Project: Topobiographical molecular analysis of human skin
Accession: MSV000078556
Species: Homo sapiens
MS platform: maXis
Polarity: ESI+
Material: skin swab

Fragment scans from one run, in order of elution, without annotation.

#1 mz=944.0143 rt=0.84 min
above 15% of base peak | 116.1117 281.1340 287.1563 735.2726 857.8542 863.1907

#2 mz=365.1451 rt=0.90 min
above 15% of base peak | 105.0697 119.0501 123.0441 254.2894 299.9086 317.2067 333.2696 335.9426 336.9381 347.2487

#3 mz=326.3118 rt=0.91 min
above 15% of base peak | 267.2656 285.2781 286.2813 303.2904
below 15% | 89.0627 96.0895 111.1151 125.0947 139.1134 187.1636

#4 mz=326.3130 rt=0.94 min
above 15% of base peak | 267.2672 285.2780 286.2803 303.2873
below 15% | 103.0716 111.1180 223.2083 268.2717 287.2829 304.2938

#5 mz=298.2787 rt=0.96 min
above 15% of base peak | 257.2468 258.2510 275.2570
below 15% | 95.0865 103.0765 159.1391 221.2286 239.2404 240.2343 259.2549

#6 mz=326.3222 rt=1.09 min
above 15% of base peak | 267.2671 285.2773 303.2883
below 15% | 97.0997 111.1157 215.1992 249.2552 265.2514 286.2812 304.2950

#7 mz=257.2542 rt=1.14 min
above 15% of base peak | 103.0745 111.0795 117.0907 121.1030 123.1169 125.0932 131.1056 139.1129 159.1401 173.1553

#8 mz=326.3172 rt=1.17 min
above 15% of base peak | 267.2693 285.2781
below 15% | 123.1162 149.0780 165.0901 207.2077 248.2323 281.2640 286.2816 303.2917

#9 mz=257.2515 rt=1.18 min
above 15% of base peak | 95.0833 103.0738 109.1009 111.1213 117.0891 125.0968 135.1168 145.1212 149.1322 159.1340

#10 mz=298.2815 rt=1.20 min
above 15% of base peak | 257.2458 258.2498 275.2559
below 15% | 137.0598 149.1315 151.1485 159.1391 221.2255 239.2352 276.2620

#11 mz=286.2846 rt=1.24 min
above 15% of base peak | 103.0746 109.1014 111.1164 131.1060 135.1162 139.1141 159.1348 215.2017 230.2098 286.2827

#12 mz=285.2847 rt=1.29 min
above 15% of base peak | 95.0841 103.0743 107.0831 115.0735 117.0894 125.0968 135.1173 159.1380 187.1689 247.2466

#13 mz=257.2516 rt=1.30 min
above 15% of base peak | 103.0740 109.1019 117.0888 131.1045 139.1095 145.1225 149.1317 173.1522 201.1876 219.2043

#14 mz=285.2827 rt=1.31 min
above 15% of base peak | 103.0722 109.1013 139.1122 160.1414 201.1848 215.1990 233.2145 248.2440 265.2562 277.9563

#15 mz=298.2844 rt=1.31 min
above 15% of base peak | 239.2384 257.2474 258.2480 275.2574
below 15% | 97.1036 109.1003 163.1544 219.2105 225.0149 241.1604

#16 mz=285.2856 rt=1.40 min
above 15% of base peak | 103.0732 123.1137 135.1136 137.1342 145.1212 149.1339 181.1566 201.1840 265.2504 283.2589

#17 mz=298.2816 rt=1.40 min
above 15% of base peak | 257.2474 258.2496
below 15% | 109.1029 121.0991 153.1250 187.1815 239.2375 273.0547 275.2592 276.2582

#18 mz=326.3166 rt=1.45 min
above 15% of base peak | 103.0746 267.2661 285.2782 286.2808 303.2886
below 15% | 117.0916 123.1146 135.1162 166.1673 215.1979

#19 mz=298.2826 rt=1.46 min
above 15% of base peak | 239.2364 257.2471 258.2475 275.2563
below 15% | 97.0664 103.0736 117.0892 123.1169 240.2389 276.2626

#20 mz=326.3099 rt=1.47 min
above 15% of base peak | 285.2787 286.2810 303.2875
below 15% | 93.0713 95.0852 109.0994 267.2675 268.2689 285.8673 304.2909

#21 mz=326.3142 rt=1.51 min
above 15% of base peak | 267.2660 285.2778 286.2813 303.2876
below 15% | 109.1014 123.1179 177.1689 187.1721 287.2816 304.2968

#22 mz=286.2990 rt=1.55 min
above 15% of base peak | 103.0755 111.0809 131.1059 159.1416 177.1636 187.1687 215.1972 229.2203 247.2394 265.2520

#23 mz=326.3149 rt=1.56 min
above 15% of base peak | 267.2651 285.2773 286.2805 303.2877
below 15% | 95.0847 109.1015 111.1162 117.0904 151.1469 304.2921

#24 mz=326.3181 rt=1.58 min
above 15% of base peak | 285.2774 303.2874
below 15% | 109.1017 111.1163 117.0897 123.1156 138.1394 267.2682 286.2820 304.2896

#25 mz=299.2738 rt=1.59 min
above 15% of base peak | 111.0815 257.2466 258.2495 275.2546
below 15% | 109.1015 137.1318 219.2125 239.2357 240.2377 276.2630

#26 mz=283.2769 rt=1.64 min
above 15% of base peak | 117.0893 137.1318 149.1303 153.1279 167.1419 187.1718 205.1749 209.1879 215.2006 247.2408

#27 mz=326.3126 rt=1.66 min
above 15% of base peak | 267.2666 285.2780 286.2790
below 15% | 111.1176 123.1167 177.1604 249.2568 265.2487 303.2855 326.3082

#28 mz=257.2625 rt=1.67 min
above 15% of base peak | 97.1011 103.0762 117.0898 125.0958 145.1235 153.1285 187.1649 201.1810 219.2071 220.2141

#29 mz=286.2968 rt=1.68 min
above 15% of base peak | 97.0996 103.0746 125.0950 131.1056 135.1151 173.1570 177.1621 201.1902 215.1985 229.2133

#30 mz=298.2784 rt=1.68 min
above 15% of base peak | 239.2366 257.2457 258.2510 275.2558
below 15% | 97.1035 103.0744 115.0763 137.1354 240.2350 276.2604

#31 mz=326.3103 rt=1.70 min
above 15% of base peak | 267.2685 285.2776 286.2831 303.2908
below 15% | 109.1010 123.1162 137.1353 173.1523 268.2717 304.2912

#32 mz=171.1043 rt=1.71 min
above 15% of base peak | 108.9565 109.0313 109.0624 111.0061 130.9671 132.0029 141.0547 150.0179 151.0702 151.1142

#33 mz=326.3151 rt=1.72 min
above 15% of base peak | 285.2773 286.2799
below 15% | 103.0741 109.0998 117.0893 123.1154 149.1314 267.2660 303.2882 304.2902

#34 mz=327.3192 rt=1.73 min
above 15% of base peak | 267.2683 285.2774 286.2807 303.2900
below 15% | 103.0745 117.0925 153.1348 201.1764 223.2041 268.2728

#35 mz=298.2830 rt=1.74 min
above 15% of base peak | 257.2466 258.2497 275.2560
below 15% | 95.0806 103.0742 117.0902 181.1588 239.2350 255.2728 276.2588

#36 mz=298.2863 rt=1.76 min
above 15% of base peak | 257.2458 258.2526 275.2590
below 15% | 109.0956 121.0978 123.1179 134.9821 199.1652 239.2337 276.1856

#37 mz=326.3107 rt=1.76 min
above 15% of base peak | 267.2659 285.2777 286.2814 303.2856
below 15% | 103.0759 123.1168 149.1356 153.1643 268.2679 304.2901

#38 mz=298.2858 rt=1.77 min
above 15% of base peak | 239.2348 257.2466 258.2491 275.2550
below 15% | 101.0573 109.0977 139.1095 145.1221 254.0166 259.2474

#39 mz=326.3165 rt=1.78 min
above 15% of base peak | 285.2781 286.2792 303.2866
below 15% | 95.0852 125.0937 137.1345 205.1835 267.2693 299.2889 304.2952

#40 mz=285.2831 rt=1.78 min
above 15% of base peak | 135.1176 139.1113 140.1164 149.1323 163.1457 173.1527 215.1991 233.2103 243.2297 247.2420

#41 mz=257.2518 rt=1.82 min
above 15% of base peak | 103.0734 109.1003 117.0902 121.1036 123.1137 145.1222 159.1390 173.1518 187.1679 201.1800

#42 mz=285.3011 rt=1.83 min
above 15% of base peak | 103.0752 129.0908 136.1186 153.1289 188.1739 201.1854 243.2326 247.2382 248.2510 265.2498

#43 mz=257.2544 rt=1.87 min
above 15% of base peak | 103.0758 109.0984 111.1177 131.1085 153.1293 159.1368 187.1681 201.1871 220.2211 237.2169

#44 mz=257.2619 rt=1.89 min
above 15% of base peak | 89.0570 103.0748 109.0998 117.0915 121.1010 139.1101 167.1399 173.1569 201.1940 219.2099

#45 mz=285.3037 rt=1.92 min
above 15% of base peak | 95.0831 103.0751 109.1048 117.0901 125.0974 135.1145 139.1093 163.1466 201.1825 215.2029

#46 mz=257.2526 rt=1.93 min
above 15% of base peak | 103.0745 107.0849 117.0888 125.0956 135.1176 145.1206 159.1425 167.1390 173.1578 215.2021

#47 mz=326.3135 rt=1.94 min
above 15% of base peak | 285.2766 303.2863
below 15% | 151.1484 187.1672 201.1879 267.2657 286.2875 287.2809 304.2899 305.2999

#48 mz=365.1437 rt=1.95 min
above 15% of base peak | 105.0329 167.0654 171.1034 223.0923 314.0358 327.2464 336.1573 336.3833 342.2355 345.2307

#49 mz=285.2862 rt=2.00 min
above 15% of base peak | 103.0747 109.0996 139.1115 153.1263 173.1525 187.1678 201.1849 215.1988 247.2402 283.1520

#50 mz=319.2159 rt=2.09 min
above 15% of base peak | 171.0986
below 15% | 105.0350 111.1171 124.0473 159.0763 172.1040 210.8985 271.0914 283.1476 284.1689

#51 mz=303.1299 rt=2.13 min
above 15% of base peak | 123.0433 137.0596
below 15% | 94.0412 138.0637 152.0630 197.0566 241.0863 273.1141 285.2799 286.2797

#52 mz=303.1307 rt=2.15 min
above 15% of base peak | 122.0349 137.0588
below 15% | 94.0424 123.0419 132.0098 138.0610 152.0640 253.0637 285.0645 285.2779

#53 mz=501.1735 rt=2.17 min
above 15% of base peak | 124.9990 137.0585 139.0617 171.1035 193.0736 264.0669 335.0356 382.2641 443.3031 457.1607

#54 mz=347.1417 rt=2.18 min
above 15% of base peak | 154.0609 185.0799
below 15% | 110.0360 111.0419 125.0600 139.0321 153.0533 155.0316 170.0574 186.0829

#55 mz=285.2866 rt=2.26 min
above 15% of base peak | 103.0759 109.0998 111.0819 135.1209 173.1492 187.1743 215.1991 265.1414 283.1116 283.1500

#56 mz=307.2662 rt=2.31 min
above 15% of base peak | 105.0309 123.0443 305.1285
below 15% | 103.0396 114.0642 139.0406 249.1113 251.1247 271.1164 305.1529

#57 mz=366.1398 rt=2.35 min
above 15% of base peak | 123.0507 201.0807 209.1181 251.0878 264.0282 301.0958 308.0053 335.0852 341.0891 366.1364

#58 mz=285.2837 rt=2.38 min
above 15% of base peak | 103.0739 117.0950 125.0947 174.1572 187.1700 193.0820 229.2215 265.2545 283.1122 283.1505

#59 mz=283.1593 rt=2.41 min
above 15% of base peak | 111.0816 117.0901 153.1262 163.1478 187.1645 201.1802 215.1956 231.1037 265.1387 281.1343

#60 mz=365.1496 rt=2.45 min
above 15% of base peak | 129.0639 164.0700 168.0307 202.0829 207.1364 212.1030 256.0490 279.0415 302.9359 324.9420

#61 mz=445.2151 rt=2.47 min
above 15% of base peak | 247.1319 265.1425 266.1434
below 15% | 146.0761 158.0731 187.1066 193.0848 235.1276 248.1399 267.1486

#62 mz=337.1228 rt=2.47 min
above 15% of base peak | 130.0641 150.0703 174.1363 189.0971 257.0316 266.0870 275.2550 285.0615 300.1808 335.1778

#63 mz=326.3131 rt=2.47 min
above 15% of base peak | 285.2783 286.2808 303.2902
below 15% | 89.0609 109.0656 109.1020 145.1165 183.2164 249.2581 267.2639

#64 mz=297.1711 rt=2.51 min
above 15% of base peak | 257.2477 258.2502 275.2559
below 15% | 95.0787 137.1273 159.9729 175.1135 213.1161 239.2353 295.1170

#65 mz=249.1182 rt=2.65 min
above 15% of base peak | 105.0351 115.0530 128.0641 141.0710 157.0634 159.0806 187.0755 189.0916 204.0750 219.1029

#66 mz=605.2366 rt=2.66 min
above 15% of base peak | 249.1055 251.1138 264.0574 291.1231 321.1208 365.1387 369.2334 406.1971 500.8228 512.1113

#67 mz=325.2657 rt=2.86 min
above 15% of base peak | 107.0694 163.1312 181.0430 267.2648 285.2773 286.2795 303.2879
below 15% | 129.0706 164.1328 304.2867

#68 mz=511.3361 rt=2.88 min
above 15% of base peak | 181.0495 267.1558
below 15% | 182.0541 265.1375 268.1628 269.1608 287.1092 343.1060 423.2256 483.1270

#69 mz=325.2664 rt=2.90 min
above 15% of base peak | 107.0682 163.1331 164.1339 267.2640 285.2782 286.2824
below 15% | 133.0630 201.1848 295.1283 303.2884

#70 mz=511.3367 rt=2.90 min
above 15% of base peak | 267.1561 268.1588
below 15% | 151.0384 171.0672 181.0481 182.0492 423.0663 430.8923 434.6519 496.4411

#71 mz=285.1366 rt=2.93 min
above 15% of base peak | 93.0695 135.1154 153.1292 175.1425 201.1888 243.2285 261.1097 269.0920 269.1410 283.1498

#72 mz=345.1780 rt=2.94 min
above 15% of base peak | 137.0585 163.0741 185.1143
below 15% | 105.0330 105.0698 109.0676 122.0371 181.0503 186.1197 304.0858

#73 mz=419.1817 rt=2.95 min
above 15% of base peak | 190.0619 205.0857 217.0860 223.0920 235.0954 247.0938 265.1080 351.1250 383.1458 401.1553

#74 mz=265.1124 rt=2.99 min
above 15% of base peak | 115.0555 163.1064 167.1017 173.0595 190.0628 205.0880 209.1152 217.0850 235.0934 263.1259

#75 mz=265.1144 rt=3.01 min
above 15% of base peak | 115.0548 155.0589 173.0597 190.0618 205.0844 209.1150 217.0868 235.0968 249.1455 263.1227

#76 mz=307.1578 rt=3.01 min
above 15% of base peak | 120.0806 127.0794 183.9329 192.0943 207.0963 218.0524 282.0752 286.1165 305.1422 305.2101

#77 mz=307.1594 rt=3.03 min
above 15% of base peak | 99.0450 104.0107 107.0723 123.0454 147.0798 173.0936 193.0958 194.0750 217.0465 289.1780

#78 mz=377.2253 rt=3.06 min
above 15% of base peak | 125.0963 171.1016 172.1046 189.1110 190.1142
below 15% | 92.0576 97.0978 179.0672 249.0914 345.1320

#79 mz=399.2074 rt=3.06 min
above 15% of base peak | 211.0930 383.1633
below 15% | 203.0959 212.0956 238.0737 259.0640 312.9308 396.2089 397.1508 397.2107

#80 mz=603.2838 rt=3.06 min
above 15% of base peak | 209.0476 227.0598 245.0695 263.0799 415.1625
below 15% | 167.0733 210.0565 372.2269 416.1645 433.1721

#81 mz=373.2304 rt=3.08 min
above 15% of base peak | 119.0861 135.1147 137.0952 193.1575 211.1672 212.1703
below 15% | 109.1019 121.1015 209.1552 354.1514

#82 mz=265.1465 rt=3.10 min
above 15% of base peak | 95.0874 123.1169 173.0571 203.1421 207.0963 209.1202 217.0856 236.0626 249.1480 263.1240

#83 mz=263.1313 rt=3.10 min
above 15% of base peak | 153.1227 155.1095 162.0112 173.1172 177.0871 180.0119 191.0651 218.0817 227.1265 261.1094

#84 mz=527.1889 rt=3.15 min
above 15% of base peak | 181.0490 182.0492
below 15% | 153.0559 154.0662 185.0796 199.0592 283.1455 325.0817 343.1037 467.0201

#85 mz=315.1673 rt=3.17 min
above 15% of base peak | 107.0486 133.0633 191.1045 237.0891
below 15% | 108.0506 121.0670 134.0677 149.0579 159.0789 211.0748

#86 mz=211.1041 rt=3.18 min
above 15% of base peak | 105.0336 149.0594 150.0618
below 15% | 99.0449 106.0408 107.0845 123.0817 149.1023 163.1214 175.0740

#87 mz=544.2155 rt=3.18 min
above 15% of base peak | 181.0495 335.1815 337.1049 343.1038
below 15% | 153.0545 154.0589 155.0698 338.1018 479.7199 498.4955

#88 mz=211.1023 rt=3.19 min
above 15% of base peak | 105.0333 149.0593
below 15% | 106.0371 150.0629

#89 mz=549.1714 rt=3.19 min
above 15% of base peak | 131.9893 146.0688 169.2052 233.0799 299.1515 337.1036 338.1087 339.1846 511.4858 547.1823

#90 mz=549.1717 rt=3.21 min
above 15% of base peak | 208.9830 233.0797 247.9254 277.1017 337.1014 338.1028 452.1035 454.6562 465.9896 526.9836

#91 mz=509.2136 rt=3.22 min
above 15% of base peak | 181.0480 199.0585 325.0927 343.1026
below 15% | 140.0464 153.0538 175.0766 267.0346 402.0728 424.0726

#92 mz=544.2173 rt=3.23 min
above 15% of base peak | 153.0551 181.0487 185.0799 199.0600 337.1015 343.1041 507.4921
below 15% | 182.0536 200.0652 338.1119

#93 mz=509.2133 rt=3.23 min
above 15% of base peak | 181.0494 199.0577 325.0875 343.1023
below 15% | 123.0882 125.0623 140.0474 153.0538 154.0613 182.0517

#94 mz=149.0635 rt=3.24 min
above 15% of base peak | 105.0334 106.0384 130.0072
below 15% | 105.1125 107.0372 131.9687 136.9923 137.0551 147.1159

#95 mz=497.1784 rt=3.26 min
above 15% of base peak | 151.0388 152.0436 153.0543 169.0486 185.0808 279.1313 295.0790 297.1467 298.1473 313.0896

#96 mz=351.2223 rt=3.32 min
above 15% of base peak | 137.0528 151.0337 211.1355 223.0806 227.2002 236.1015 281.1541 282.1651 333.1994 349.1983

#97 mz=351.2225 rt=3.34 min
above 15% of base peak | 235.0929 259.1503 267.1159 277.1064 278.1088 313.0538 318.2142 333.1643 349.1559 349.2015

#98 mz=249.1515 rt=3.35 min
above 15% of base peak | 91.0551 130.0482 139.1134 176.0830 180.1026 184.1189 199.0869 211.1124 229.0271 230.0441

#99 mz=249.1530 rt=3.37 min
above 15% of base peak | 105.0677 163.0732 177.0685 189.0915 190.0613 227.1134 230.0474 232.0204 239.0041 247.1286

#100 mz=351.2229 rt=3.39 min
above 15% of base peak | 215.0506 235.0931 263.1343 293.1344 324.0179 324.9383 333.0991 335.1815 349.1617 349.1934
